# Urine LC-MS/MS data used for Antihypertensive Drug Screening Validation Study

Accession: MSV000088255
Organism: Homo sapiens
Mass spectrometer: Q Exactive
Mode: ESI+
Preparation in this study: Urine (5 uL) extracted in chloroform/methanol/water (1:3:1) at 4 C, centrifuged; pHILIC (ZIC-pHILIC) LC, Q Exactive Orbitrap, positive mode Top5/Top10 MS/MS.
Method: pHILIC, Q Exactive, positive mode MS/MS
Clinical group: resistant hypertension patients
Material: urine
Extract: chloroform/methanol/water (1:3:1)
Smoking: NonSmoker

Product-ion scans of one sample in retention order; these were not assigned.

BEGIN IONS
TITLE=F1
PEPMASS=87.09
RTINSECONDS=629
70.065 100
87.092 18
53.039 11
58.065 5
END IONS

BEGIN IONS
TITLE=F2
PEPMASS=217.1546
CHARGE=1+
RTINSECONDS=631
217.153 100
160.097 90
84.081 60
203.138 25
212.096 12
130.087 8
104.070 8
161.101 8
175.145 6
170.093 6
146.080 5
130.122 4
58.065 4
67.054 4
56.050 4
199.145 3
129.139 3
85.065 3
148.098 3
86.097 3
74.096 2
126.092 2
121.967 2
114.128 2
204.141 2
199.169 2
END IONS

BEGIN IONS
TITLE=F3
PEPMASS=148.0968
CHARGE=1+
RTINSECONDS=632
148.097 100
102.091 35
58.065 23
59.073 8
60.081 7
64.928 4
87.063 3
123.964 1
124.968 1
100.075 1
END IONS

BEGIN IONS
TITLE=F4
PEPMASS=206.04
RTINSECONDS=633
178.050 100
132.045 93
104.049 12
53.039 4
101.079 4
148.087 4
100.075 4
105.033 3
107.060 3
59.061 3
END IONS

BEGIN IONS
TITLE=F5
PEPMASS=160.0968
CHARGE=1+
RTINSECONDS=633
160.097 100
88.075 20
58.065 13
102.055 2
70.065 2
100.075 1
82.065 1
END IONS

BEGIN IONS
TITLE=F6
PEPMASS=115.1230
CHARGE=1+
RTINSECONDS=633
72.081 100
55.055 38
74.096 29
57.057 7
70.066 7
98.096 6
115.123 4
END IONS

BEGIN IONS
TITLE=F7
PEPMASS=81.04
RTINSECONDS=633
54.034 100
53.998 32
END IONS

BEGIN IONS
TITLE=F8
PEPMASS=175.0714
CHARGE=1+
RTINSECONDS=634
175.072 100
97.028 62
115.039 62
85.029 62
61.040 56
84.081 54
130.050 42
158.081 25
84.044 14
69.033 10
130.087 9
71.013 9
129.103 9
70.029 6
114.054 6
98.046 5
88.039 5
56.049 5
END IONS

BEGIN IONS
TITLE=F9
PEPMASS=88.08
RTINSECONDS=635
70.065 100
71.049 5
53.039 5
71.068 3
60.081 2
END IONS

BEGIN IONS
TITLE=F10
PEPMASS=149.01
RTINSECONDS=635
125.997 100
62.929 53
103.095 17
73.065 7
121.967 5
59.049 5
83.069 4
101.079 4
59.069 4
64.935 3
END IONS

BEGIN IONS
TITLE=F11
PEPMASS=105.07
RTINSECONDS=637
59.069 100
58.065 35
END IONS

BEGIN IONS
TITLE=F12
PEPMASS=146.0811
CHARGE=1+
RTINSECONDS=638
100.075 100
82.065 75
146.080 49
67.042 3
72.080 2
128.071 2
END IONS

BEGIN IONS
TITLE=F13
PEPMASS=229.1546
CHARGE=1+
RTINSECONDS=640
229.153 100
70.065 72
142.086 27
58.066 9
96.081 7
60.081 5
114.055 4
169.060 4
114.091 3
68.050 2
132.065 2
59.073 1
124.076 1
END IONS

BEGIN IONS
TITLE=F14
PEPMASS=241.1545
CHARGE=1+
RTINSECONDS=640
241.153 100
58.065 28
84.081 13
70.065 7
196.096 5
128.107 3
98.096 2
144.101 1
END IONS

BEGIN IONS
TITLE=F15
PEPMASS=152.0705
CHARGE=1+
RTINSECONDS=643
152.071 100
107.073 47
110.060 36
88.039 32
109.076 31
65.039 15
80.049 14
134.060 14
92.050 4
54.954 3
100.045 3
76.896 3
73.028 3
59.943 3
99.045 3
END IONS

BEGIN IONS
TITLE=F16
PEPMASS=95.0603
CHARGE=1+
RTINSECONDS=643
53.998 100
95.060 74
54.034 49
68.050 11
END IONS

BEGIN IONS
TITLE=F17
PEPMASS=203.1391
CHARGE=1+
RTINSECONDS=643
100.076 100
203.138 47
126.092 11
72.045 10
58.066 6
98.060 5
185.129 4
186.113 4
END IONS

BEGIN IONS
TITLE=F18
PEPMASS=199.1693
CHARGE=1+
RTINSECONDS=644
69.070 100
111.117 79
55.055 16
53.002 9
83.086 4
71.049 3
135.008 2
57.070 2
END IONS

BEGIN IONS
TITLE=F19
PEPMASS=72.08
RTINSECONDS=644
72.081 100
55.055 21
57.058 11
56.050 2
END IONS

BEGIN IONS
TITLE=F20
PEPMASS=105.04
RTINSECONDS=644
59.069 100
58.066 38
53.039 4
END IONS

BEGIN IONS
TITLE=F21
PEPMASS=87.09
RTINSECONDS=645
70.065 100
87.092 15
53.039 12
58.065 4
END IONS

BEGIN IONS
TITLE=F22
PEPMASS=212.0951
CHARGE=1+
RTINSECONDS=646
212.096 100
58.065 16
72.081 14
123.011 14
90.091 8
168.068 4
88.076 3
59.050 3
53.002 2
70.065 1
86.096 1
166.053 1
END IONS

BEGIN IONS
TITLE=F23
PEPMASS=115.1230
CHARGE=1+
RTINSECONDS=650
72.081 100
55.054 36
74.097 32
57.057 7
98.096 4
115.123 4
END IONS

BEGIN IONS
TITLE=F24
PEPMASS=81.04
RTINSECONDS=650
54.034 100
53.998 33
END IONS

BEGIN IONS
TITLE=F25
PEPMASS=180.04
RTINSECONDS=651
56.965 100
77.006 28
116.002 17
94.032 13
97.991 11
105.033 6
134.012 5
58.995 4
END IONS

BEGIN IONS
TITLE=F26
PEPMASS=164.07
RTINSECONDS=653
147.048 100
61.011 67
100.024 47
119.017 38
118.035 33
87.044 24
73.011 15
101.006 7
141.051 6
123.041 6
82.014 4
69.033 4
END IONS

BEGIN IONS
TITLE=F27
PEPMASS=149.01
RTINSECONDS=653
125.998 100
62.930 44
149.013 14
73.064 4
121.965 4
107.987 4
64.927 3
END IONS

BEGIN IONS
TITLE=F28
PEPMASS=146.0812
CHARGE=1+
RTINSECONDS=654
100.075 100
82.065 76
146.080 48
62.929 7
90.055 6
57.045 4
67.042 4
121.967 3
122.970 3
72.081 3
101.060 2
END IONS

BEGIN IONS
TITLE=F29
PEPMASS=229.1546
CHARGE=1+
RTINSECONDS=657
229.153 100
70.065 73
142.087 27
58.065 10
96.081 8
60.081 6
114.055 5
68.049 3
114.091 3
124.075 2
END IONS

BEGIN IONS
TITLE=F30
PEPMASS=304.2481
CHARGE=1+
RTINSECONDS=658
111.117 100
69.070 73
199.168 12
55.055 10
53.003 7
126.055 4
END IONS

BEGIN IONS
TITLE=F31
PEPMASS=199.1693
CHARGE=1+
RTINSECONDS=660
69.070 100
111.116 69
55.055 15
53.003 10
158.155 3
56.965 3
83.085 3
110.072 2
135.008 2
END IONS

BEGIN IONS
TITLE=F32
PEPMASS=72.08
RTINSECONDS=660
72.081 100
55.055 23
57.057 12
56.050 1
END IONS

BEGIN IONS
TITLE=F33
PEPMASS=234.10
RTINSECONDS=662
187.883 100
210.900 45
62.929 39
198.077 15
144.993 6
169.871 5
55.018 4
216.086 3
170.082 3
217.108 3
END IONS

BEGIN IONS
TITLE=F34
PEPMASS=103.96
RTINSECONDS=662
58.066 100
86.060 11
57.034 5
62.982 3
END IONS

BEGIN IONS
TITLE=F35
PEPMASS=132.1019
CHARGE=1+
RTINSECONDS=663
132.103 100
58.065 25
59.073 10
88.075 10
70.065 8
60.081 7
72.080 3
73.028 3
114.091 2
103.011 1
END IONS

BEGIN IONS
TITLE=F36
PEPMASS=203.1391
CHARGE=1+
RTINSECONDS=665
84.081 100
203.138 61
98.096 46
143.119 20
70.065 16
130.087 13
100.075 12
161.130 10
62.982 5
56.050 5
129.138 4
67.054 3
162.112 3
128.954 3
167.119 3
126.092 3
160.980 2
112.112 2
191.047 2
END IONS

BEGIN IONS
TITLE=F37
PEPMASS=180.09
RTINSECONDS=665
56.965 100
180.089 24
116.002 16
97.991 8
138.066 6
134.012 4
105.033 3
139.017 3
END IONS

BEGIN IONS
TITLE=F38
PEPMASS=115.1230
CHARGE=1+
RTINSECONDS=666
72.081 100
74.096 34
55.055 33
57.057 7
115.123 5
98.096 4
56.050 2
70.065 2
END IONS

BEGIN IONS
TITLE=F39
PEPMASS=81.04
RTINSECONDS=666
54.034 100
53.998 36
END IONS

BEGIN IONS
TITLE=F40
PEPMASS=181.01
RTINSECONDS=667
56.965 100
135.008 12
133.051 7
79.054 6
END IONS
